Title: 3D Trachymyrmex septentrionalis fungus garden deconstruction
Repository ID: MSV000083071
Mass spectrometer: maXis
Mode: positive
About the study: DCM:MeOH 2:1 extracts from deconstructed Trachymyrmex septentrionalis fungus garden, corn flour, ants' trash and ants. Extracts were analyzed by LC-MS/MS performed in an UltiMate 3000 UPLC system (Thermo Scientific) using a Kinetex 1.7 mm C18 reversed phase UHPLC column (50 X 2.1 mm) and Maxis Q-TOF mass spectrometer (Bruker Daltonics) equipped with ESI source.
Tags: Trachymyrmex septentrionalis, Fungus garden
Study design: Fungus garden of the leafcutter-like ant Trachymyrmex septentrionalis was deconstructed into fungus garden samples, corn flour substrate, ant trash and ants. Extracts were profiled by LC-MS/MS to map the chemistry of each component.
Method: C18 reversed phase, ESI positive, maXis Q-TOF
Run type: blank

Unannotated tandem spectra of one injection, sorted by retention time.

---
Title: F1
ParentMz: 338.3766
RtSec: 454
peakList:
  - [148.074, 5]
  - [155.005, 7]
  - [164.038, 7]
  - [167.132, 6]
  - [270.307, 7]
  - [271.197, 8]
  - [280.176, 7]
  - [295.207, 7]
  - [336.240, 6]
  - [338.377, 100]

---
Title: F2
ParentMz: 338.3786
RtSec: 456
peakList:
  - [99.045, 7]
  - [123.113, 6]
  - [138.052, 8]
  - [243.134, 5]
  - [254.139, 5]
  - [268.108, 6]
  - [281.277, 5]
  - [294.256, 7]
  - [336.360, 5]
  - [338.379, 100]

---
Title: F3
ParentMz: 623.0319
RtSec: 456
peakList:
  - [125.993, 5]
  - [269.936, 4]
  - [274.932, 5]
  - [287.946, 6]
  - [289.945, 9]
  - [290.928, 4]
  - [291.940, 5]
  - [309.950, 4]
  - [329.956, 5]
  - [331.954, 12]
  - [333.950, 5]
  - [351.958, 12]
  - [352.948, 4]
  - [353.955, 9]
  - [393.970, 21]
  - [395.965, 4]
  - [413.976, 16]
  - [415.973, 18]
  - [455.988, 19]
  - [457.984, 8]
  - [475.994, 26]
  - [477.988, 44]
  - [478.988, 4]
  - [540.005, 100]
  - [541.006, 13]
  - [558.019, 35]
  - [559.017, 5]
  - [623.031, 99]

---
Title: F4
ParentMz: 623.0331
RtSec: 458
peakList:
  - [125.994, 4]
  - [247.933, 4]
  - [269.935, 8]
  - [287.950, 4]
  - [289.944, 8]
  - [290.929, 4]
  - [291.938, 4]
  - [309.952, 5]
  - [311.949, 4]
  - [329.960, 5]
  - [331.955, 17]
  - [351.957, 11]
  - [353.952, 4]
  - [373.965, 5]
  - [393.971, 24]
  - [395.965, 4]
  - [413.976, 16]
  - [415.972, 18]
  - [416.957, 4]
  - [455.987, 24]
  - [457.982, 8]
  - [475.992, 26]
  - [477.988, 43]
  - [478.983, 5]
  - [540.007, 100]
  - [541.008, 14]
  - [558.018, 36]
  - [623.032, 90]

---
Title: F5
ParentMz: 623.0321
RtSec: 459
peakList:
  - [125.992, 4]
  - [247.935, 5]
  - [269.935, 4]
  - [287.948, 5]
  - [289.943, 7]
  - [290.925, 5]
  - [291.939, 6]
  - [329.959, 6]
  - [331.954, 13]
  - [349.964, 4]
  - [351.958, 8]
  - [353.954, 6]
  - [391.976, 4]
  - [393.969, 28]
  - [395.967, 5]
  - [413.976, 18]
  - [415.972, 12]
  - [455.986, 18]
  - [457.985, 5]
  - [475.995, 21]
  - [476.997, 4]
  - [477.988, 44]
  - [478.987, 5]
  - [540.005, 100]
  - [541.008, 13]
  - [558.017, 35]
  - [559.021, 4]
  - [623.032, 87]

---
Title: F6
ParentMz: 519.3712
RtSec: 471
peakList:
  - [97.105, 4]
  - [239.237, 3]
  - [243.025, 3]
  - [250.060, 8]
  - [270.315, 7]
  - [271.311, 4]
  - [306.128, 49]
  - [307.129, 17]
  - [362.188, 100]
  - [363.190, 30]
  - [418.202, 4]
  - [418.249, 48]
  - [419.256, 16]
  - [437.201, 3]
  - [445.817, 3]
  - [474.320, 11]

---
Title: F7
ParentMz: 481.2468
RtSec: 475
peakList:
  - [116.110, 3]
  - [140.105, 3]
  - [226.269, 4]
  - [229.084, 3]
  - [248.878, 3]
  - [256.304, 8]
  - [269.283, 3]
  - [273.214, 2]
  - [284.290, 3]
  - [284.339, 5]
  - [297.128, 3]
  - [310.340, 3]
  - [425.181, 16]
  - [426.181, 4]
  - [427.220, 4]
  - [449.252, 3]
  - [478.304, 3]
  - [481.247, 100]

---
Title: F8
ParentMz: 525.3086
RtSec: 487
peakList:
  - [124.091, 6]
  - [131.083, 6]
  - [164.159, 6]
  - [177.131, 9]
  - [183.181, 6]
  - [199.160, 6]
  - [214.250, 8]
  - [226.033, 6]
  - [229.160, 13]
  - [247.185, 5]
  - [268.295, 18]
  - [270.319, 6]
  - [271.317, 6]
  - [275.113, 34]
  - [276.118, 5]
  - [296.329, 7]
  - [309.173, 7]
  - [338.380, 7]
  - [343.331, 5]
  - [424.429, 6]
  - [481.287, 19]
  - [506.556, 8]
  - [522.595, 100]
  - [523.506, 9]
  - [523.593, 43]
  - [525.312, 83]

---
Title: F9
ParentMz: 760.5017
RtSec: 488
peakList:
  - [167.978, 7]
  - [184.073, 100]
  - [185.073, 7]
  - [239.238, 4]
  - [313.274, 3]
  - [337.272, 4]
  - [439.223, 4]
  - [480.240, 2]
  - [504.238, 3]
  - [575.503, 15]
  - [576.508, 8]

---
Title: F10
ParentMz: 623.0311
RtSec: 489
peakList:
  - [269.937, 8]
  - [274.933, 5]
  - [287.946, 4]
  - [289.943, 11]
  - [290.926, 6]
  - [291.937, 6]
  - [329.959, 5]
  - [331.953, 15]
  - [333.948, 6]
  - [349.967, 4]
  - [351.958, 11]
  - [353.955, 5]
  - [373.966, 5]
  - [391.975, 4]
  - [393.969, 22]
  - [395.967, 5]
  - [413.977, 17]
  - [415.972, 16]
  - [455.986, 25]
  - [457.977, 7]
  - [475.994, 28]
  - [477.989, 48]
  - [478.983, 6]
  - [540.006, 100]
  - [541.005, 11]
  - [558.017, 37]
  - [620.709, 10]
  - [623.031, 87]

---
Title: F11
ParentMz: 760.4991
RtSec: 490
peakList:
  - [107.093, 2]
  - [109.101, 3]
  - [123.119, 5]
  - [167.979, 5]
  - [184.074, 100]
  - [185.078, 10]
  - [185.993, 4]
  - [186.077, 3]
  - [239.237, 8]
  - [263.238, 2]
  - [301.215, 2]
  - [313.270, 4]
  - [350.273, 2]
  - [439.215, 3]
  - [458.264, 2]
  - [480.244, 2]
  - [504.186, 2]
  - [504.244, 5]
  - [575.502, 23]
  - [576.510, 10]
  - [577.511, 3]
  - [760.489, 28]

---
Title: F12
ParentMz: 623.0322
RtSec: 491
peakList:
  - [125.993, 4]
  - [245.934, 4]
  - [269.936, 6]
  - [289.943, 8]
  - [290.927, 4]
  - [291.940, 4]
  - [309.951, 4]
  - [329.956, 4]
  - [331.954, 11]
  - [333.951, 6]
  - [351.961, 8]
  - [352.946, 4]
  - [353.954, 5]
  - [373.961, 4]
  - [393.968, 24]
  - [395.968, 5]
  - [413.976, 15]
  - [415.971, 16]
  - [455.989, 22]
  - [457.981, 6]
  - [475.993, 21]
  - [477.989, 43]
  - [478.986, 5]
  - [540.007, 100]
  - [541.008, 12]
  - [558.016, 36]
  - [623.032, 97]

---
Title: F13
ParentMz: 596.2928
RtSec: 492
peakList:
  - [441.212, 2]
  - [497.280, 9]
  - [498.282, 2]
  - [499.290, 1]
  - [592.673, 7]
  - [593.679, 30]
  - [594.683, 8]
  - [596.294, 100]

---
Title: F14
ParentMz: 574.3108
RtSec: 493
peakList:
  - [116.018, 100]
  - [147.118, 20]
  - [157.101, 12]
  - [158.103, 12]
  - [203.107, 10]
  - [219.173, 8]
  - [242.988, 31]
  - [259.168, 26]
  - [291.110, 10]
  - [299.050, 17]
  - [347.176, 31]
  - [348.179, 11]
  - [361.137, 22]
  - [363.270, 8]
  - [364.272, 19]
  - [365.273, 13]
  - [368.147, 12]
  - [389.134, 16]
  - [403.238, 11]
  - [417.200, 26]
  - [431.144, 22]
  - [445.193, 56]
  - [446.199, 17]
  - [487.203, 24]
  - [488.205, 15]
  - [543.264, 40]
  - [544.269, 19]
  - [571.447, 15]

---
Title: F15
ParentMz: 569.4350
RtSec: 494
peakList:
  - [115.059, 7]
  - [142.078, 24]
  - [157.104, 67]
  - [158.105, 9]
  - [176.156, 10]
  - [219.174, 62]
  - [220.178, 16]
  - [223.157, 7]
  - [236.123, 14]
  - [249.127, 10]
  - [251.144, 32]
  - [282.286, 24]
  - [283.263, 20]
  - [300.281, 10]
  - [301.297, 11]
  - [307.206, 26]
  - [308.210, 13]
  - [311.292, 9]
  - [312.314, 18]
  - [363.268, 100]
  - [364.270, 22]
  - [513.388, 8]
  - [565.645, 18]
  - [566.580, 18]
  - [566.647, 81]
  - [567.583, 17]
  - [567.648, 28]
  - [569.431, 69]

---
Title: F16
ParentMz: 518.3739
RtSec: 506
peakList:
  - [249.067, 8]
  - [305.129, 27]
  - [306.132, 6]
  - [361.192, 100]
  - [362.195, 25]
  - [363.200, 3]
  - [417.252, 34]
  - [418.256, 9]
  - [473.315, 10]
  - [474.323, 2]

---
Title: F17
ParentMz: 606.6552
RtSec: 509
peakList:
  - [127.142, 1]
  - [148.081, 1]
  - [151.088, 3]
  - [167.081, 1]
  - [175.117, 1]
  - [204.100, 2]
  - [251.169, 2]
  - [253.260, 1]
  - [267.267, 5]
  - [268.269, 2]
  - [282.307, 1]
  - [284.325, 2]
  - [296.332, 2]
  - [298.266, 1]
  - [312.361, 1]
  - [323.329, 4]
  - [324.334, 2]
  - [336.361, 1]
  - [352.392, 5]
  - [437.178, 1]
  - [481.282, 4]
  - [482.289, 3]
  - [483.299, 2]
  - [590.654, 2]
  - [591.655, 2]
  - [603.440, 3]
  - [604.636, 4]
  - [606.654, 100]

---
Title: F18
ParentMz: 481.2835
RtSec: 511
peakList:
  - [228.267, 1]
  - [256.294, 1]
  - [284.333, 1]
  - [328.354, 1]
  - [466.496, 1]
  - [481.284, 100]

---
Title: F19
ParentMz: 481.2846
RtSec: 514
peakList:
  - [107.088, 4]
  - [109.103, 4]
  - [123.119, 5]
  - [191.048, 4]
  - [200.238, 4]
  - [224.247, 4]
  - [228.218, 4]
  - [228.270, 10]
  - [229.282, 5]
  - [244.172, 5]
  - [256.297, 13]
  - [257.312, 5]
  - [264.165, 4]
  - [268.299, 4]
  - [275.123, 4]
  - [283.260, 6]
  - [284.327, 6]
  - [293.125, 4]
  - [328.361, 23]
  - [330.168, 4]
  - [342.404, 4]
  - [354.217, 4]
  - [356.396, 4]
  - [432.027, 4]
  - [432.289, 5]
  - [478.546, 11]
  - [479.316, 4]
  - [481.284, 100]

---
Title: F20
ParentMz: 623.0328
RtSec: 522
peakList:
  - [269.936, 4]
  - [287.945, 4]
  - [289.944, 8]
  - [291.942, 5]
  - [309.949, 5]
  - [311.952, 4]
  - [329.959, 4]
  - [331.955, 9]
  - [351.960, 11]
  - [353.959, 5]
  - [373.961, 4]
  - [393.971, 22]
  - [395.964, 4]
  - [413.976, 15]
  - [415.972, 15]
  - [455.984, 25]
  - [457.982, 8]
  - [475.993, 24]
  - [477.988, 40]
  - [478.986, 5]
  - [540.006, 100]
  - [541.011, 13]
  - [558.019, 39]
  - [559.024, 4]
  - [620.706, 26]
  - [623.032, 98]

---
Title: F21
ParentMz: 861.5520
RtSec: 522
peakList:
  - [107.050, 3]
  - [149.061, 9]
  - [163.113, 9]
  - [219.175, 10]
  - [259.172, 5]
  - [267.126, 6]
  - [323.185, 4]
  - [415.174, 100]
  - [416.178, 25]
  - [417.185, 5]
  - [471.237, 83]
  - [472.240, 26]
  - [473.241, 5]
  - [527.301, 81]
  - [528.303, 27]
  - [529.311, 3]
  - [563.229, 21]
  - [564.226, 9]
  - [581.240, 11]
  - [582.248, 3]
  - [583.363, 7]
  - [619.289, 13]
  - [620.297, 6]
  - [637.296, 4]
  - [675.351, 11]
  - [676.359, 3]
  - [731.412, 11]
  - [732.424, 4]

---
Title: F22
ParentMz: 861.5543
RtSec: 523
peakList:
  - [163.112, 11]
  - [203.107, 10]
  - [219.167, 8]
  - [259.168, 100]
  - [260.172, 24]
  - [283.017, 11]
  - [323.188, 7]
  - [415.122, 6]
  - [415.173, 42]
  - [416.178, 11]
  - [417.183, 6]
  - [441.293, 16]
  - [471.244, 31]
  - [472.235, 16]
  - [473.239, 8]
  - [527.296, 35]
  - [528.313, 17]
  - [536.618, 9]
  - [537.605, 8]
  - [563.225, 10]
  - [575.504, 5]
  - [576.518, 10]
  - [581.239, 12]
  - [599.499, 5]
  - [620.276, 5]
  - [675.339, 6]
  - [859.199, 8]
  - [861.565, 10]

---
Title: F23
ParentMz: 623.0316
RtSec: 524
peakList:
  - [204.975, 4]
  - [289.943, 8]
  - [290.927, 4]
  - [291.938, 4]
  - [331.955, 9]
  - [333.949, 5]
  - [351.959, 7]
  - [353.952, 4]
  - [373.963, 4]
  - [393.970, 21]
  - [395.968, 4]
  - [413.976, 14]
  - [415.972, 15]
  - [455.988, 20]
  - [457.981, 7]
  - [475.993, 23]
  - [477.989, 38]
  - [478.988, 6]
  - [540.005, 95]
  - [541.008, 12]
  - [558.015, 34]
  - [559.019, 5]
  - [620.704, 25]
  - [623.032, 100]

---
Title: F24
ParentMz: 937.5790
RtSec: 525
peakList:
  - [107.090, 4]
  - [203.104, 3]
  - [219.176, 4]
  - [251.127, 3]
  - [259.129, 3]
  - [259.169, 22]
  - [260.172, 13]
  - [301.949, 3]
  - [400.215, 3]
  - [415.171, 4]
  - [471.228, 8]
  - [508.582, 3]
  - [527.293, 3]
  - [528.264, 3]
  - [528.301, 3]
  - [589.338, 4]
  - [619.268, 3]
  - [655.488, 3]
  - [677.357, 3]
  - [693.353, 3]
  - [731.424, 3]
  - [804.409, 3]
  - [933.570, 5]
  - [933.740, 5]
  - [934.728, 10]
  - [935.475, 3]
  - [935.558, 18]
  - [937.586, 100]

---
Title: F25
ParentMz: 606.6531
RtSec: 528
peakList:
  - [95.087, 5]
  - [125.062, 1]
  - [157.087, 2]
  - [159.119, 2]
  - [184.893, 2]
  - [239.233, 2]
  - [267.266, 6]
  - [282.320, 2]
  - [284.287, 2]
  - [284.331, 1]
  - [285.328, 1]
  - [296.330, 6]
  - [298.306, 3]
  - [323.181, 1]
  - [323.329, 7]
  - [324.343, 1]
  - [326.370, 1]
  - [327.345, 2]
  - [352.388, 4]
  - [353.393, 2]
  - [354.373, 3]
  - [385.234, 1]
  - [438.201, 1]
  - [469.021, 1]
  - [575.303, 1]
  - [590.669, 3]
  - [604.648, 5]
  - [606.653, 100]

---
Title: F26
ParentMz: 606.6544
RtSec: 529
peakList:
  - [97.106, 1]
  - [111.119, 1]
  - [157.118, 1]
  - [179.113, 1]
  - [267.267, 2]
  - [268.272, 2]
  - [268.300, 2]
  - [269.265, 1]
  - [282.322, 3]
  - [284.334, 2]
  - [296.325, 3]
  - [297.335, 1]
  - [298.314, 1]
  - [308.331, 2]
  - [323.328, 4]
  - [326.353, 1]
  - [352.394, 5]
  - [354.372, 1]
  - [361.247, 1]
  - [383.815, 1]
  - [423.071, 1]
  - [581.327, 1]
  - [588.570, 1]
  - [589.657, 1]
  - [590.660, 2]
  - [604.554, 1]
  - [604.674, 3]
  - [606.653, 100]

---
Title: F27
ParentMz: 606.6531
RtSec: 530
peakList:
  - [95.087, 2]
  - [109.103, 1]
  - [124.086, 2]
  - [130.161, 1]
  - [162.063, 1]
  - [163.117, 2]
  - [246.073, 2]
  - [259.048, 2]
  - [267.265, 6]
  - [268.270, 2]
  - [284.337, 2]
  - [285.338, 1]
  - [296.330, 2]
  - [310.314, 2]
  - [315.014, 1]
  - [323.328, 3]
  - [324.334, 3]
  - [340.390, 3]
  - [352.393, 7]
  - [354.374, 2]
  - [427.439, 1]
  - [489.259, 1]
  - [497.263, 2]
  - [523.330, 1]
  - [590.646, 3]
  - [603.595, 2]
  - [604.661, 4]
  - [606.656, 100]

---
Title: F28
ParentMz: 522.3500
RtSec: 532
peakList:
  - [123.121, 15]
  - [135.122, 18]
  - [169.095, 16]
  - [207.069, 15]
  - [239.239, 26]
  - [253.044, 31]
  - [254.283, 19]
  - [267.274, 17]
  - [268.296, 27]
  - [270.315, 25]
  - [282.282, 17]
  - [284.339, 17]
  - [292.125, 16]
  - [296.330, 31]
  - [300.332, 17]
  - [301.147, 18]
  - [307.099, 31]
  - [308.110, 16]
  - [309.106, 44]
  - [348.212, 16]
  - [354.415, 23]
  - [363.168, 17]
  - [366.168, 31]
  - [421.242, 15]
  - [462.394, 16]
  - [506.574, 31]
  - [519.358, 16]
  - [520.579, 100]

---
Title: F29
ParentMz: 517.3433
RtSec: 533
peakList:
  - [112.072, 6]
  - [123.118, 6]
  - [177.165, 8]
  - [185.059, 6]
  - [187.143, 7]
  - [251.047, 85]
  - [252.054, 9]
  - [253.045, 18]
  - [263.149, 6]
  - [270.056, 6]
  - [282.314, 6]
  - [291.125, 9]
  - [293.130, 6]
  - [307.106, 64]
  - [308.114, 19]
  - [309.107, 8]
  - [310.098, 6]
  - [338.374, 9]
  - [363.172, 100]
  - [364.180, 19]
  - [365.167, 19]
  - [419.239, 8]
  - [456.374, 10]
  - [471.368, 10]
  - [514.518, 6]
  - [515.349, 13]
  - [515.402, 6]
  - [515.441, 20]

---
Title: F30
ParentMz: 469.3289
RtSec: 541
peakList:
  - [107.091, 11]
  - [125.131, 11]
  - [132.094, 11]
  - [138.130, 13]
  - [147.122, 15]
  - [155.060, 11]
  - [159.115, 13]
  - [191.104, 12]
  - [215.081, 11]
  - [254.245, 11]
  - [255.208, 11]
  - [300.327, 12]
  - [314.344, 11]
  - [322.309, 12]
  - [329.175, 34]
  - [356.392, 19]
  - [357.390, 15]
  - [386.347, 11]
  - [417.347, 11]
  - [423.275, 14]
  - [431.336, 23]
  - [434.963, 12]
  - [435.347, 12]
  - [466.496, 14]
  - [466.529, 28]
  - [467.336, 57]
  - [467.381, 100]
  - [467.543, 32]
